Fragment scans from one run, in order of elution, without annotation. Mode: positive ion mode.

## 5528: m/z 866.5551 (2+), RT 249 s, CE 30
(166.1588,0.13);
(184.0731,0.20);
(184.1694,0.20);
(202.1071,0.15);
(216.1229,0.38);
(284.1854,0.08);
(285.1810,0.13);
(298.2011,0.12);
(367.2593,0.06);
(385.2696,0.10);
(476.3163,0.05);
(485.2856,0.07);
(499.3011,0.09);
(517.3556,0.06);
(567.3641,0.05);
(568.3608,0.04);
(574.3717,0.05);
(617.9056,0.09);
(618.4066,0.05);
(658.9451,0.09);
(659.4473,0.06);
(674.9225,0.05);
(715.9609,0.09);
(716.4618,0.06);
(759.4954,0.11);
(759.9960,0.08);
(768.4641,0.06);
(866.5560,1.00);
(1051.6423,0.05);
(1151.7297,0.08);
(1152.7314,0.04);
(1265.7623,0.07);
(1434.9100,0.10);
(1435.9083,0.07);
(1548.9436,0.08);
(1549.9397,0.06)

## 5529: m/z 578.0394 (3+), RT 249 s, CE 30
(166.1584,0.08);
(184.1695,0.17);
(202.1071,0.42);
(216.1228,0.60);
(284.1856,0.24);
(284.6838,0.24);
(285.1830,0.21);
(325.7231,0.11);
(334.7272,0.38);
(335.2274,0.13);
(375.7649,0.14);
(391.7443,0.30);
(392.2440,0.11);
(412.6070,0.09);
(426.2704,0.14);
(432.7826,0.12);
(476.3197,0.25);
(476.8195,0.14);
(485.2858,0.30);
(486.2868,0.10);
(506.6640,0.22);
(507.0012,0.27);
(507.3352,0.13);
(533.3341,0.12);
(567.3624,0.10);
(578.0397,1.00);
(585.3737,0.22);
(668.4221,0.09);
(699.4047,0.16);
(717.9542,0.19);
(718.4659,0.15);
(768.4641,0.09);
(774.9769,0.12);
(868.5548,0.17);
(982.5803,0.11);
(983.5833,0.09)

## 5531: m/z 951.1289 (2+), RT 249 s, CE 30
(166.1587,0.13);
(184.1694,0.57);
(185.1730,0.06);
(202.1068,0.12);
(284.1854,0.06);
(285.1814,0.13);
(302.1955,0.09);
(367.2613,0.07);
(385.2697,0.23);
(467.3524,0.07);
(485.2848,0.07);
(517.3561,0.08);
(568.3693,0.06);
(617.9039,0.08);
(618.4047,0.06);
(658.9465,0.13);
(659.4492,0.08);
(668.4426,0.07);
(750.5204,0.06);
(759.4932,0.12);
(759.9941,0.13);
(760.4974,0.07);
(800.5340,0.21);
(801.0372,0.20);
(801.5404,0.09);
(901.0881,0.09);
(901.5864,0.09);
(951.1288,1.00);
(952.6305,0.17);
(1151.7264,0.09);
(1152.7384,0.06);
(1434.9043,0.11);
(1435.9070,0.11);
(1718.1140,0.10);
(1719.0828,0.13);
(1720.0565,0.06)

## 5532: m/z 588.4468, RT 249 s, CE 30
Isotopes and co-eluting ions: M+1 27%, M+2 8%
(69.8247,0.09);
(87.9676,0.10);
(88.1119,1.00);
(156.6381,0.10);
(218.3598,0.09);
(318.9056,0.13)

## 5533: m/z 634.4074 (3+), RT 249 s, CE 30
(166.1585,0.02);
(184.0732,1.00);
(184.1693,0.06);
(185.0769,0.04);
(202.1075,0.06);
(284.1860,0.03);
(284.6827,0.02);
(285.1819,0.03);
(325.7223,0.03);
(334.7277,0.06);
(335.2282,0.03);
(375.7665,0.08);
(376.2679,0.03);
(385.2701,0.02);
(426.2743,0.02);
(476.3170,0.12);
(476.8168,0.05);
(477.3192,0.02);
(485.2824,0.03);
(493.3832,0.02);
(517.3548,0.02);
(534.0287,0.04);
(534.3640,0.03);
(534.6942,0.02);
(567.3629,0.02);
(585.3776,0.03);
(601.0552,0.04);
(601.3943,0.04);
(634.4164,0.40);
(768.4698,0.02);
(859.5445,0.03);
(860.0447,0.03);
(860.5483,0.02);
(868.5521,0.07);
(869.5520,0.03);
(1151.7285,0.02)

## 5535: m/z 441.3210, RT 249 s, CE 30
(95.0860,0.43);
(151.1391,0.35);
(159.0655,1.00);
(184.0741,0.43)

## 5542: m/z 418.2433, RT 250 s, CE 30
(88.1119,1.00);
(211.0244,0.44);
(214.0067,0.39);
(341.7125,0.43)

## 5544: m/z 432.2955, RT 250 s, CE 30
(73.9575,0.30);
(88.1119,1.00);
(97.0647,0.37);
(119.0856,0.42);
(123.0798,0.37);
(159.0628,0.31);
(218.8728,0.34);
(255.9342,0.32)

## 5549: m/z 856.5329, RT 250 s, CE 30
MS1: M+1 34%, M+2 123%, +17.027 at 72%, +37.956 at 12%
(104.1074,0.02);
(124.9998,0.03);
(184.0731,1.00);
(185.0772,0.07);
(186.0777,0.01);
(558.6308,0.01);
(673.4424,0.02);
(838.5480,0.01);
(856.5429,0.03)

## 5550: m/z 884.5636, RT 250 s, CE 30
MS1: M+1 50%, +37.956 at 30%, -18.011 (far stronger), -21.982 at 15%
(124.9992,0.02);
(184.0731,1.00);
(185.0779,0.02);
(608.8629,0.02);
(682.5794,0.02);
(701.4723,0.02)

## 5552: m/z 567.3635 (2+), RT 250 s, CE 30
(118.2190,0.04);
(123.1169,0.22);
(166.1592,0.05);
(170.7808,0.04);
(202.1074,0.34);
(203.1105,0.06);
(284.1853,0.11);
(284.6834,0.06);
(285.1826,0.10);
(324.2150,0.04);
(325.7220,0.14);
(341.3094,0.04);
(354.3056,0.05);
(384.7350,0.06);
(385.2362,0.07);
(406.2528,0.04);
(425.7756,0.16);
(426.2694,0.23);
(426.7765,0.09);
(485.2839,0.05);
(526.3257,0.49);
(526.8256,0.47);
(527.3317,0.14);
(567.3650,1.00);
(685.3903,0.06);
(768.4648,0.08)

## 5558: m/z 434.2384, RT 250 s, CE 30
(81.0697,0.50);
(88.1120,0.85);
(123.1174,1.00);
(143.0952,0.45);
(202.1078,0.72)

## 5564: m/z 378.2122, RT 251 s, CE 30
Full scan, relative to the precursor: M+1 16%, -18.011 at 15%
(88.1121,0.57);
(97.0646,0.97);
(99.0440,1.00);
(131.1179,0.43);
(141.0912,0.47);
(165.0013,0.44);
(184.0748,0.52);
(195.1871,0.48);
(261.7430,0.47);
(292.0122,0.49)

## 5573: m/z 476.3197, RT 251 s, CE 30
(57.0699,0.46);
(88.1120,0.80);
(102.0911,0.71);
(123.0436,0.48);
(123.1163,0.78);
(202.1080,1.00);
(325.7233,0.61);
(331.9261,0.45);
(334.7261,0.64);
(376.8856,0.42);
(476.3231,0.80)

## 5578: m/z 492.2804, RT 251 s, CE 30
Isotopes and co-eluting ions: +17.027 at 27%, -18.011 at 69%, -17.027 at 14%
(55.0241,0.74);
(88.1122,1.00);
(115.8933,0.64);
(257.3155,0.70)

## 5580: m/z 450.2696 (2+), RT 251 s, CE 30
(95.0848,0.08);
(97.6897,0.07);
(120.0572,1.00);
(123.1173,0.34);
(129.7585,0.07);
(169.0871,0.08);
(202.1068,0.21);
(216.1235,0.27);
(237.4869,0.09);
(284.1883,0.12);
(291.1954,0.12);
(432.7805,0.08);
(443.7348,0.07);
(485.2863,0.19);
(618.7370,0.08);
(699.4072,0.36);
(745.6151,0.10)

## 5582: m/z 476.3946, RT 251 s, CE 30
(59.0604,0.49);
(88.1123,1.00);
(99.0439,0.69);
(140.9126,0.42);
(160.9922,0.42);
(306.3189,0.50)

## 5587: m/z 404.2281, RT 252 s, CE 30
(59.0604,0.29);
(73.0295,0.30);
(87.8695,0.37);
(88.1121,1.00);
(123.1172,0.32);
(147.1755,0.32)

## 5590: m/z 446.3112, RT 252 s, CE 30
(59.0604,0.42);
(88.1121,1.00);
(103.3674,0.35);
(103.5212,0.36);
(363.3240,0.38)

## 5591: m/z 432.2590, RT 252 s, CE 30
(59.0603,0.27);
(88.1121,1.00);
(102.1283,0.30);
(251.2246,0.32);
(345.4043,0.28);
(355.2945,0.30)

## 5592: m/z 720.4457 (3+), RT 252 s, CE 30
(166.1587,0.13);
(184.0733,1.00);
(184.1703,0.18);
(196.3904,0.08);
(202.1072,0.41);
(216.1234,0.64);
(284.1864,0.11);
(285.1829,0.21);
(298.2038,0.07);
(325.7260,0.08);
(326.2227,0.07);
(334.7275,0.11);
(335.2321,0.08);
(346.1516,0.14);
(360.1664,0.09);
(375.7689,0.13);
(385.2692,0.10);
(432.7789,0.08);
(463.7659,0.08);
(476.3177,0.09);
(485.2877,0.17);
(498.2982,0.10);
(548.8411,0.09);
(582.3752,0.09);
(593.0193,0.08);
(605.3559,0.10);
(629.3279,0.09);
(649.4095,0.27);
(649.7408,0.08);
(650.0759,0.14);
(720.4477,0.94);
(768.4565,0.10);
(931.5809,0.14);
(989.1015,0.14);
(989.5833,0.08);
(1126.6061,0.07)

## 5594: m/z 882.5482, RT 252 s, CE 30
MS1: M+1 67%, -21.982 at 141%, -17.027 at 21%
(125.0008,0.03);
(184.0732,1.00);
(185.0777,0.05);
(193.8809,0.02);
(213.9279,0.02);
(274.2292,0.03);
(699.4706,0.07);
(882.5514,0.06)

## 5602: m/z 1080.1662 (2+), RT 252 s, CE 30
(166.1590,0.23);
(184.1696,0.27);
(202.1072,0.28);
(216.1229,0.61);
(217.1260,0.07);
(285.1813,0.23);
(298.2010,0.14);
(367.2579,0.10);
(385.2718,0.24);
(467.3470,0.11);
(485.2898,0.07);
(499.3015,0.09);
(567.3646,0.07);
(581.3777,0.06);
(690.4270,0.07);
(730.9604,0.06);
(759.4978,0.06);
(768.4643,0.07);
(831.5107,0.08);
(832.0250,0.09);
(832.5165,0.06);
(888.5364,0.10);
(889.0352,0.07);
(930.0836,0.09);
(973.1043,0.09);
(973.6146,0.07);
(974.1207,0.11);
(1080.1725,1.00);
(1081.6731,0.14);
(1579.9507,0.11);
(1693.9995,0.09);
(1862.1343,0.08);
(1863.1282,0.09);
(1864.1387,0.06);
(1976.1431,0.08);
(1977.1908,0.09)

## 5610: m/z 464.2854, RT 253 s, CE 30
(66.9248,0.46);
(88.1118,1.00);
(92.0436,0.53);
(110.9928,0.52);
(179.0485,0.48);
(325.1575,0.57);
(336.9397,0.49)

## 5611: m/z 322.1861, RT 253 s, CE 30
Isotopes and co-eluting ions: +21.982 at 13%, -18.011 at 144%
(50.2023,0.88);
(51.9553,0.84);
(53.7104,0.84);
(65.9416,0.98);
(67.3044,0.89);
(86.4773,0.93);
(92.1669,1.00);
(93.7796,0.89);
(128.2302,0.86);
(213.4409,0.94);
(219.1998,0.98)

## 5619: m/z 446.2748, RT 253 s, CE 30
(88.1119,1.00);
(102.1275,0.40);
(183.8740,0.27);
(297.2792,0.27);
(313.2943,0.25)

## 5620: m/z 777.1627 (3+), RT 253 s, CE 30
(184.0731,1.00);
(184.1698,0.07);
(185.0770,0.08);
(202.1094,0.06);
(285.1805,0.06);
(375.7637,0.03);
(385.2726,0.05);
(476.3199,0.06);
(476.8199,0.04);
(548.3407,0.04);
(562.5098,0.03);
(676.7667,0.05);
(689.9308,0.03);
(777.1617,0.36);
(898.0016,0.03);
(1073.1523,0.03);
(1073.6637,0.06)

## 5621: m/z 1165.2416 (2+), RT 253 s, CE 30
(166.1591,0.16);
(184.1697,0.42);
(202.1076,0.12);
(285.1793,0.13);
(385.2714,0.15);
(467.3534,0.11);
(667.7321,0.07);
(668.4534,0.08);
(851.5401,0.07);
(872.5648,0.10);
(873.0767,0.07);
(1165.2389,1.00);
(1191.3445,0.09)

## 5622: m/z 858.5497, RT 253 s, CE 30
(104.1068,0.01);
(124.9997,0.02);
(184.0731,1.00);
(185.0762,0.03);
(675.4543,0.01);
(812.5037,0.02);
(858.5488,0.02)

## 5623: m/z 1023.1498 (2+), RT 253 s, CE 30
(184.0734,0.26);
(184.1697,0.27);
(202.1063,0.20);
(246.1346,0.53);
(274.8634,0.20);
(367.4511,0.19);
(410.2775,0.18);
(529.3090,0.25);
(617.9033,0.30);
(720.5367,0.18);
(832.0321,0.23);
(873.0568,0.28);
(1023.1541,1.00);
(1024.6548,0.29)

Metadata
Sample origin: Caenorhabditis elegans
Mass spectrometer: Thermo Orbitrap ID-X Tribrid
Time: day 1 adult
Genotype: osm-8(dr170) mutant
Method: positive mode lipidomics, C18
Material: whole worms (day 1 adults)
Medium: NGM plates with OP50, 51 mM NaCl
Sample: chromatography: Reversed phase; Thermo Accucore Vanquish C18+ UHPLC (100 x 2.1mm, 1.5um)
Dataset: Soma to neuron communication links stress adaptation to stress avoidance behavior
